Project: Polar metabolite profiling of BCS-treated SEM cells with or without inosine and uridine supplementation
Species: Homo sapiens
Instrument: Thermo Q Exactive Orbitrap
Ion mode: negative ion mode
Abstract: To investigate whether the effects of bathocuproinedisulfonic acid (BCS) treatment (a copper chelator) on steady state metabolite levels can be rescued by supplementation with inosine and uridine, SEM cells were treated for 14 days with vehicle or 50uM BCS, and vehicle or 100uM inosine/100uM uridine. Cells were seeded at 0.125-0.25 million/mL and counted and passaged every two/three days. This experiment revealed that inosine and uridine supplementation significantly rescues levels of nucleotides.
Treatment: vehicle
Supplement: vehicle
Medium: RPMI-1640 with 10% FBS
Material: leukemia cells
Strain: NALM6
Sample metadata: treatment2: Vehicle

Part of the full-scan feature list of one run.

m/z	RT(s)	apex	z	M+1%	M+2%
81.046	655	1.3e5	-	-	-
188.021	655	1.1e5	-	-	-
219.176	655	9.8e4	-	-	-
311.062	655	7.9e4	-	-	-
426.057	656	5.3e5	-	-	-
353.053	656	2.1e5	-	-	-
439.019	656	1.6e5	-	-	-
407.063	656	1.5e5	-	-	-
505.083	656	1.4e5	-	-	-
467.085	656	1.1e5	-	-	-
328.980	656	1.1e5	-	-	-
283.067	656	1.0e5	-	-	-
484.062	656	1.0e5	-	-	-
340.204	656	6.4e4	-	-	-
440.037	656	6.1e4	-	-	-
313.004	657	1.3e6	1	7	-
75.009	657	6.9e5	-	-	-
100.988	657	3.9e5	-	-	-
441.050	657	1.4e5	-	-	-
443.013	657	1.4e5	-	-	-
433.062	657	9.1e4	-	-	-
257.030	657	7.9e4	-	-	-
134.019	657	7.3e4	-	-	-
408.059	658	5.3e5	-	-	-
416.943	658	2.1e5	-	-	-
247.007	658	2.1e5	-	-	-
175.018	658	1.3e5	-	-	-
171.989	658	8.4e4	-	-	-
161.027	659	5.7e5	-	-	-
338.966	659	4.2e5	-	-	-
245.011	659	2.8e5	-	-	-
340.982	659	1.8e5	-	-	-
263.004	659	1.7e5	-	-	-
160.031	659	1.5e5	-	-	-
262.025	659	1.3e5	-	-	-
364.021	659	9.9e4	-	-	-
322.010	659	8.8e4	-	-	-
191.038	659	7.1e4	-	-	-
112.989	660	5.6e5	-	-	-
263.021	660	5.0e5	-	-	-
365.017	660	4.5e5	-	-	-
322.971	660	4.2e5	-	-	-
110.971	660	4.2e5	-	-	-
71.014	660	2.7e5	-	-	-
336.057	660	2.6e5	-	-	-
441.034	660	5.9e4	-	-	-
269.014	660	5.3e4	-	-	-
306.015	662	1.7e6	-	-	-
233.011	662	1.5e6	-	-	-
261.006	662	7.3e5	-	-	-
128.969	662	4.2e5	-	-	-
235.027	662	2.1e5	-	-	-
617.955	662	1.9e5	-	-	-
201.052	662	1.8e5	-	-	-
260.009	662	1.7e5	-	-	-
186.966	662	1.3e5	-	-	-
130.967	662	1.3e5	-	-	-
611.147	662	1.2e5	-	-	-
244.015	662	9.0e4	-	-	-
272.009	663	5.1e5	-	-	-
132.996	663	4.6e5	-	-	-
232.015	663	3.8e5	-	-	-
221.939	663	3.5e5	-	-	-
323.006	663	3.4e5	-	-	-
291.016	663	3.2e5	-	-	-
299.917	663	2.9e5	-	-	-
510.956	663	2.2e5	-	-	-
201.022	663	1.6e5	-	-	-
149.955	663	1.4e5	-	-	-
157.016	663	1.3e5	-	-	-
202.942	663	1.1e5	-	-	-
364.053	663	1.1e5	-	-	-
293.534	663	1.1e5	-	-	-
318.992	663	1.0e5	-	-	-
234.903	663	9.9e4	-	-	-
336.327	663	8.8e4	-	-	-
368.994	663	8.5e4	-	-	-
114.986	663	8.2e4	-	-	-
471.099	663	5.7e4	-	-	-
588.075	664	4.0e5	-	-	-
88.985	664	4.0e5	-	-	-
290.948	664	2.5e5	-	-	-
617.154	664	2.4e5	-	-	-
200.954	664	1.4e5	-	-	-
277.018	664	9.4e4	-	-	-
203.984	664	8.3e4	-	-	-
121.042	664	7.8e4	-	-	-
290.020	664	6.5e4	-	-	-
204.980	665	3.1e5	-	-	-
215.057	665	3.0e5	-	-	-
374.997	665	2.7e5	-	-	-
400.984	665	2.0e5	-	-	-
222.944	665	1.7e5	-	-	-
321.008	665	1.6e5	-	-	-
226.933	665	1.5e5	-	-	-
290.004	665	1.4e5	-	-	-
325.022	665	1.3e5	-	-	-
302.023	665	1.3e5	-	-	-
234.015	665	1.1e5	-	-	-
189.022	665	8.7e4	-	-	-
